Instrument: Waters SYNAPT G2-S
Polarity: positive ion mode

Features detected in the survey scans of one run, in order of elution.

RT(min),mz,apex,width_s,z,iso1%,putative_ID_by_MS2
10.04,147.0764,4.6e3,12,-,-,
10.04,124.0875,4.5e3,33,-,-,
10.04,360.2009,4.4e3,12,1,16,
10.04,170.0926,4.1e3,37,-,-,
10.04,316.1745,3.9e3,28,1,20,
10.04,207.0141,3.1e3,17,-,-,
10.04,102.0552,1.9e3,12,-,-,
10.04,191.0398,1.9e3,12,-,-,
10.04,128.0819,1.6e3,12,-,-,
10.04,761.4088,1.5e3,17,-,-,
10.10,304.1745,1.4e5,17,1,15,
10.10,229.1542,5.5e4,20,1,12,
10.10,385.1273,5.0e4,17,1,18,C14H21N6O5S+
10.10,745.4154,2.4e4,17,1,34,
10.10,136.0622,1.5e4,17,-,-,
10.10,250.0739,1.1e4,17,-,-,
10.10,134.0274,6.6e3,17,-,-,
10.10,129.0661,4.5e3,17,-,-,
10.10,213.1231,2.5e3,37,-,-,
10.10,142.0869,1.4e3,20,-,-,
10.15,110.0716,5.4e4,20,1,6,
10.15,176.1029,4.0e4,15,1,7,
10.15,156.0770,3.7e4,20,1,8,
10.15,359.2023,3.3e4,12,-,-,
10.15,231.1698,9.6e3,12,1,14,
10.15,216.1226,7.1e3,15,-,-,
10.15,130.0978,7.0e3,15,-,-,
10.15,240.2316,3.0e3,32,-,-,
10.15,236.1490,2.5e3,20,1,25,
10.15,134.0814,1.5e3,17,-,-,
10.23,334.1850,1.2e5,13,1,16,
10.23,288.1432,2.9e3,25,-,-,
10.23,216.0144,1.8e3,17,-,-,
10.29,146.1178,1.1e5,17,1,7,
10.29,217.1287,8.3e3,17,-,-,
10.29,288.2273,4.2e3,17,-,-,
10.29,123.0557,3.5e3,25,-,-,
10.29,836.2316,3.1e3,93,1,35,
10.29,194.1539,2.8e3,41,-,-,
10.37,332.1695,1.5e4,17,-,-,
10.37,356.0784,5.1e3,13,-,-,
10.43,290.1592,3.0e5,17,1,13,
10.43,176.1282,9.2e3,17,-,-,
10.43,231.0855,3.7e3,25,-,-,
10.43,129.0550,2.0e3,17,-,-,
10.51,160.1335,5.1e5,15,1,8,
10.51,101.0602,4.7e4,15,1,6,
10.51,214.0062,1.2e4,12,-,-,
10.51,217.1541,2.6e3,28,-,-,
10.51,200.0405,1.7e3,37,-,-,
10.57,276.1440,6.0e4,12,1,12,
10.57,274.9097,1.4e4,25,-,-,
10.57,316.9205,6.2e3,20,-,-,
10.57,262.1285,3.7e3,12,-,-,
10.57,356.9118,3.1e3,25,-,-,
10.57,252.1434,2.9e3,17,-,-,
10.57,233.1494,1.9e3,17,-,-,
10.57,462.8748,1.9e3,28,-,-,
10.57,104.9929,1.8e3,20,-,-,
10.57,466.8410,1.7e3,15,-,-,
10.57,250.9485,1.5e3,20,-,-,
10.63,258.1098,8.7e4,20,1,8,C8H21NO6P+
10.63,128.9540,6.8e4,25,1,2,
10.63,104.1075,4.8e4,20,1,6,
10.63,280.0916,4.4e4,20,1,8,
10.63,340.8812,1.6e4,25,1,4,
10.63,334.1851,1.6e4,15,-,-,
10.63,221.0183,1.5e4,17,1,9,
10.63,446.8450,1.1e4,25,-,-,
10.63,380.8735,1.0e4,25,-,-,
10.63,234.9175,7.5e3,25,-,-,
10.63,144.9277,5.7e3,53,-,-,
10.63,486.8368,5.5e3,25,-,-,
10.63,552.8085,5.4e3,25,-,-,
10.63,198.9746,4.4e3,15,-,-,
10.63,422.8836,2.7e3,25,-,-,
10.63,592.8014,2.5e3,25,-,-,
10.63,658.7718,2.2e3,25,-,-,
10.63,356.8554,2.2e3,28,-,-,
10.63,273.1665,2.0e3,65,-,-,
10.63,396.8467,1.7e3,28,-,-,
10.63,261.1303,1.6e3,41,-,-,
10.63,462.8183,1.6e3,25,-,-,
10.63,528.8471,1.6e3,20,-,-,
10.71,365.1045,2.5e4,20,1,13,
10.71,217.1045,4.6e3,53,1,12,
10.71,184.0733,3.9e3,20,-,-,
10.71,267.0448,3.4e3,13,-,-,
10.71,290.8836,2.0e3,28,-,-,
10.71,592.7973,1.5e3,28,-,-,
10.76,206.1518,1.9e3,93,-,-,
10.76,320.1696,1.6e3,20,-,-,
10.84,306.1542,2.7e4,20,-,-,
10.84,369.2120,1.4e4,20,1,18,
10.84,189.1227,2.2e3,17,-,-,
10.84,276.1909,2.1e3,17,1,31,
10.84,376.8472,2.0e3,17,-,-,
10.90,164.9206,1.7e4,17,-,-,
10.90,357.2122,1.4e4,20,1,21,
10.90,350.1804,1.2e4,12,-,-,
10.90,204.9128,3.3e3,17,-,-,
10.90,310.8758,1.7e3,17,-,-,
10.98,304.1607,3.0e3,17,-,-,
10.98,209.1700,1.5e3,28,-,-,
11.04,261.1442,1.2e5,17,1,11,C11H21N2O5+
11.04,310.1755,3.5e3,28,1,22,
11.04,260.1719,2.9e3,20,1,21,
11.10,348.0693,1.8e4,20,-,-,
11.10,136.0621,6.4e3,24,-,-,
11.18,340.1583,1.6e3,20,-,-,
11.24,478.1051,5.0e3,17,1,17,
11.24,380.1298,1.8e3,12,-,-,
11.32,401.2132,5.3e3,21,1,19,
11.32,721.5024,1.6e3,52,1,59,
11.51,586.1739,3.5e3,28,1,25,
11.51,715.1790,2.3e3,12,-,-,
11.57,784.4372,4.2e3,15,-,-,
11.65,156.1025,1.8e3,20,-,-,
11.85,427.0932,1.3e4,12,1,18,
11.85,298.0519,1.0e4,15,1,12,
11.85,449.0762,3.4e3,12,-,-,
11.85,170.0929,1.8e3,121,-,-,
11.93,664.1687,3.4e4,15,1,25,
11.93,566.1917,2.4e3,12,-,-,
11.93,766.1803,2.0e3,12,-,-,
12.04,124.0872,2.4e3,105,-,-,
12.45,615.1558,1.2e4,12,-,-,
12.45,355.0706,7.7e3,20,-,-,
12.45,130.0500,1.6e3,17,-,-,
12.65,162.9880,1.8e3,88,-,-,
12.79,210.0893,1.5e3,17,-,-,
12.87,184.0735,1.6e5,15,1,5,
12.87,262.0502,1.6e4,15,-,-,
12.87,125.0003,8.8e3,15,-,-,
12.87,286.0865,6.9e3,20,1,22,
12.87,222.0289,3.1e3,17,-,-,
12.87,206.0548,2.0e3,12,-,-,
12.87,146.9819,1.4e3,15,-,-,
12.99,166.1075,1.8e3,259,-,-,
12.99,283.0498,1.4e3,20,-,-,
13.67,198.9724,2.0e3,223,-,-,
14.06,161.0243,1.7e3,198,-,-,
14.14,172.1084,1.7e3,28,-,-,
14.14,383.0612,1.7e3,153,-,-,
14.20,116.0709,2.1e3,37,-,-,
14.28,203.1504,2.7e4,28,1,10,
14.28,138.9517,2.6e3,231,-,-,
14.28,158.1289,1.8e3,33,-,-,
14.34,140.9672,2.0e3,223,-,-,
14.54,246.1809,2.1e4,32,1,13,
14.62,266.1593,2.6e3,25,-,-,
14.62,177.0034,2.5e3,231,-,-,
14.62,268.2630,1.5e3,263,-,-,
14.67,156.9621,8.0e3,215,-,-,
14.67,170.9777,3.4e3,235,-,-,
14.67,162.9880,2.6e3,158,-,-,
14.81,605.3066,4.3e3,17,2,54,
14.81,240.2319,3.6e3,275,-,-,
14.87,417.0442,3.1e3,174,1,24,
14.87,180.9984,3.0e3,226,-,-,
14.95,263.0374,1.0e4,186,1,17,
14.95,297.0217,5.8e3,170,1,19,
14.95,205.0346,4.6e3,226,-,-,
14.95,150.1128,2.0e3,324,-,-,
14.95,399.0345,1.7e3,117,-,-,
15.01,359.0247,3.0e3,178,-,-,
15.09,374.9984,2.3e3,158,1,27,
15.09,763.2109,1.5e3,25,1,51,
15.14,239.0011,2.7e3,170,1,17,
15.14,357.2486,1.7e3,28,-,-,
15.14,189.1345,1.4e3,28,-,-,
15.22,281.0483,1.9e4,210,1,21,
15.22,401.0712,2.7e3,161,-,-,
15.34,832.2373,6.2e4,32,1,77,
15.34,799.2515,1.4e3,44,-,-,
15.48,192.8883,1.7e3,77,-,-,
15.48,103.9561,1.5e3,296,-,-,
15.62,415.0353,6.1e3,228,1,40,
15.62,341.0170,5.3e3,179,1,36,
15.62,813.6319,1.4e3,24,1,41,
15.70,827.6470,1.5e3,20,1,64,
15.70,194.8865,1.5e3,72,-,-,
15.76,356.0697,3.9e3,211,-,-,
15.76,841.6630,3.0e3,20,1,57,
15.76,815.6471,2.8e3,28,1,60,
15.76,429.0871,2.2e3,268,1,45,
15.76,789.6324,2.2e3,24,1,40,
15.76,768.7038,2.1e3,28,1,49,
15.76,209.0115,1.5e3,94,-,-,
15.81,848.7658,4.3e3,28,1,77,
15.81,782.7194,3.7e3,20,1,48,
15.81,808.7339,3.5e3,28,1,71,
15.81,794.7173,3.2e3,28,1,67,
15.81,829.6646,3.1e3,25,1,61,
15.81,820.7334,2.9e3,25,1,69,
15.81,803.6489,2.8e3,32,1,55,
15.81,357.0672,2.5e3,57,1,31,
15.81,834.7471,2.4e3,25,-,-,
15.81,268.9779,2.3e3,85,-,-,
15.81,835.7495,2.2e3,24,-,-,
